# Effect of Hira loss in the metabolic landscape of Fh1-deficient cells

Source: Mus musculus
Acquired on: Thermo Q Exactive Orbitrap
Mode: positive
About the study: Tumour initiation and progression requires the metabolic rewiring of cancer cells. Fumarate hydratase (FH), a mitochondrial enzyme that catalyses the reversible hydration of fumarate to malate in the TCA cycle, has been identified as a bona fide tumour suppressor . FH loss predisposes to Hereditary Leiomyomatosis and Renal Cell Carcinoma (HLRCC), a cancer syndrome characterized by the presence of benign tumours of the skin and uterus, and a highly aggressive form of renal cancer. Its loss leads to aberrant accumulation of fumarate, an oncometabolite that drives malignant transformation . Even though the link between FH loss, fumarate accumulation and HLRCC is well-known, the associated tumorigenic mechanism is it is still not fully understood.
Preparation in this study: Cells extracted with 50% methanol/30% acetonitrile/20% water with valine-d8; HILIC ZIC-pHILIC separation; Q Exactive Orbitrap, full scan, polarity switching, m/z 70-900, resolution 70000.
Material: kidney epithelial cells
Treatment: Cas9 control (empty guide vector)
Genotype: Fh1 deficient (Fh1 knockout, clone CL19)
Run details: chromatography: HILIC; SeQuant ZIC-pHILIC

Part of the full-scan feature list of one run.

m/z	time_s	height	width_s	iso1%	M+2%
79.228	446	5.3e5	15	-	-
656.068	446	4.5e5	20	-	-
120.081	447	2.7e5	46	-	-
79.021	448	1.4e6	5	-	-
721.053	448	8.0e5	23	-	-
283.049	448	5.9e5	22	-	-
723.050	448	2.2e5	14	-	-
552.058	449	1.0e6	19	-	-
393.050	449	9.2e5	24	-	-
553.058	449	7.5e5	15	-	-
177.043	449	6.7e5	23	-	-
662.059	449	5.3e5	24	-	-
144.065	449	4.9e5	45	-	-
551.060	449	4.8e5	16	-	-
79.007	449	4.6e5	21	-	-
603.064	449	4.2e5	24	31	-
389.056	449	3.6e5	17	-	-
79.672	449	2.3e5	20	-	-
339.047	449	2.1e5	13	-	-
444.056	450	2.1e6	26	-	-
340.046	450	2.1e6	23	-	-
707.074	450	1.4e6	22	12	-
336.052	450	1.2e6	22	-	-
285.046	450	9.7e5	22	-	-
342.044	450	8.8e5	21	-	-
554.056	450	7.8e5	21	52	46
607.058	450	7.4e5	20	-	-
79.228	450	5.6e5	6	-	-
179.040	450	5.4e5	20	-	-
79.450	450	4.4e5	21	-	-
131.047	450	4.4e5	16	-	-
550.061	450	4.2e5	19	-	-
154.050	450	3.7e5	21	-	-
664.056	450	3.1e5	19	-	-
220.118	450	2.9e5	20	-	-
445.054	450	2.7e5	12	-	-
497.059	452	2.3e6	27	7	-
501.053	452	2.2e6	24	5	-
448.050	452	1.8e6	23	-	-
442.059	452	9.0e5	23	-	-
658.065	452	7.8e5	15	-	-
660.062	452	7.8e5	23	-	-
287.043	452	6.6e5	22	-	-
609.055	452	5.3e5	22	-	-
395.047	452	5.0e5	22	-	-
505.047	452	3.9e5	21	-	-
199.108	452	3.6e5	19	-	-
135.066	452	3.3e5	13	-	-
127.050	453	2.4e5	22	-	-
304.086	454	1.3e6	6	-	-
287.060	454	6.2e5	6	-	-
166.086	454	5.6e5	76	-	-
130.050	454	4.8e5	45	-	-
373.150	454	3.9e5	10	-	-
129.054	454	3.6e5	7	-	-
303.090	454	3.4e5	6	-	-
147.065	454	2.8e5	7	-	-
183.086	455	1.9e6	6	-	-
165.076	455	4.1e5	9	-	-
390.177	455	3.5e5	8	-	-
286.063	455	2.1e5	12	-	-
309.041	456	4.0e5	10	-	-
339.621	456	3.6e5	8	-	-
280.121	456	2.7e5	19	-	-
86.096	456	2.6e5	52	-	-
212.136	456	1.9e5	8	-	-
141.066	457	1.0e6	41	-	-
139.050	457	6.3e5	59	-	-
228.123	457	6.2e5	79	-	-
288.143	457	4.8e5	48	-	-
200.173	457	2.9e5	7	-	-
289.139	457	2.9e5	27	-	-
167.081	457	2.6e5	12	-	-
147.076	457	2.4e5	23	-	-
760.583	457	2.1e5	13	-	-
174.033	457	2.1e5	5	-	-
88.076	459	2.1e6	7	-	-
158.081	459	5.3e5	62	-	-
395.132	459	4.0e5	13	-	-
336.180	459	3.6e5	31	-	-
97.040	459	3.5e5	38	-	-
606.220	459	3.4e5	9	-	-
250.988	459	2.8e5	10	-	-
188.092	459	2.6e5	34	-	-
258.153	459	2.6e5	24	-	-
145.097	459	2.5e5	21	-	-
343.233	459	2.0e5	8	-	-
162.112	460	2.0e6	5	-	-
90.091	460	1.9e6	17	-	-
116.070	460	1.7e6	5	-	-
98.983	460	4.7e5	13	-	-
402.159	460	3.1e5	13	-	-
271.165	460	3.0e5	12	-	-
550.708	460	3.0e5	7	-	-
126.136	460	2.9e5	7	-	-
156.102	460	2.5e5	20	-	-
388.196	460	2.3e5	24	-	-
153.066	460	2.1e5	29	-	-
204.123	460	1.9e5	7	-	-
281.149	460	1.9e5	28	-	-
486.280	461	6.7e5	33	-	-
401.247	461	6.0e5	75	-	-
414.259	461	5.0e5	41	-	-
353.206	461	4.1e5	58	-	-
221.138	461	2.5e5	9	-	-
138.055	461	1.9e5	8	-	-
416.155	462	7.6e5	17	-	-
318.154	462	2.0e5	17	-	-
134.081	462	1.9e5	16	-	-
227.139	463	3.0e5	13	-	-
261.144	463	2.3e5	12	-	-
343.186	463	2.2e5	14	-	-
119.090	463	1.9e5	13	-	-
305.251	464	4.6e5	62	-	-
384.221	464	4.3e5	51	-	-
114.055	464	2.9e5	19	-	-
302.138	464	1.9e5	13	-	-
186.222	466	5.9e5	64	-	-
225.134	466	5.8e5	82	-	-
98.984	466	5.2e5	16	-	-
299.161	466	3.1e5	24	-	-
180.102	466	3.0e5	36	-	-
520.130	466	3.0e5	19	-	-
265.165	466	2.4e5	10	-	-
224.092	466	2.3e5	10	-	-
244.133	466	1.9e5	19	-	-
191.110	466	1.9e5	20	-	-
137.115	466	1.9e5	10	-	-
330.008	467	1.3e6	87	-	-
276.196	467	6.0e5	57	-	-
147.022	467	3.7e5	16	-	-
262.143	467	3.2e5	38	-	-
150.058	467	2.9e5	48	-	-
285.181	467	2.6e5	20	-	-
130.159	467	2.5e5	23	-	-
218.102	468	2.9e5	22	-	-
538.163	468	2.8e5	8	-	-
336.147	468	2.8e5	29	-	-
163.053	468	2.0e5	29	-	-
302.159	468	2.0e5	28	-	-
129.138	468	1.9e5	14	-	-
125.090	469	5.1e5	179	-	-
130.086	469	5.1e5	30	-	-
125.107	469	3.7e5	60	-	-
216.066	469	3.6e5	20	-	-
126.074	469	3.3e5	35	-	-
331.201	469	3.1e5	40	-	-
196.097	469	2.1e5	20	-	-
686.201	469	2.1e5	19	-	-
427.154	469	2.0e5	14	-	-
166.053	470	2.3e6	15	-	-
251.000	470	1.2e6	94	-	-
274.187	470	8.5e5	19	-	-
306.129	470	5.7e5	16	-	-
403.230	470	3.8e5	13	-	-
217.107	470	3.7e5	64	-	-
244.118	470	3.6e5	62	-	-
230.113	470	3.6e5	23	-	-
212.072	470	3.6e5	22	-	-
385.196	470	3.4e5	30	-	-
99.055	470	3.0e5	47	-	-
372.065	470	2.7e5	17	-	-
212.121	470	2.7e5	6	-	-
360.047	470	2.6e5	16	-	-
202.179	470	2.4e5	6	-	-
300.201	470	2.2e5	19	-	-
333.168	470	2.0e5	16	-	-
190.050	470	2.0e5	19	-	-
241.154	471	1.2e6	82	-	-
148.097	471	1.0e6	21	-	-
365.206	471	6.7e5	67	-	-
168.113	471	3.6e5	22	-	-
197.089	471	2.1e5	10	-	-
170.117	471	2.1e5	35	-	-
237.169	471	1.9e5	19	-	-
332.005	473	4.5e5	68	-	-
377.140	473	2.9e5	16	-	-
407.205	473	2.1e5	9	-	-
212.132	473	2.0e5	10	-	-
409.176	473	2.0e5	19	-	-
220.182	473	1.9e5	9	-	-
246.133	474	3.3e5	38	-	-
212.062	474	3.0e5	48	-	-
151.087	474	2.0e5	21	-	-
318.129	474	2.0e5	12	-	-
432.279	474	2.0e5	41	-	-
186.113	474	1.9e5	13	-	-
88.076	475	2.2e6	53	-	-
144.982	475	2.1e6	16	-	-
198.089	475	2.0e6	16	-	-
123.055	475	1.4e6	58	-	-
313.175	475	7.8e5	52	-	-
157.097	475	6.7e5	85	-	-
132.065	475	6.3e5	30	-	-
142.086	475	5.7e5	65	-	-
126.055	475	5.1e5	76	-	-
386.195	475	4.9e5	16	-	-
344.034	475	4.8e5	63	-	-
89.071	475	4.2e5	30	-	-
286.201	475	4.2e5	59	-	-
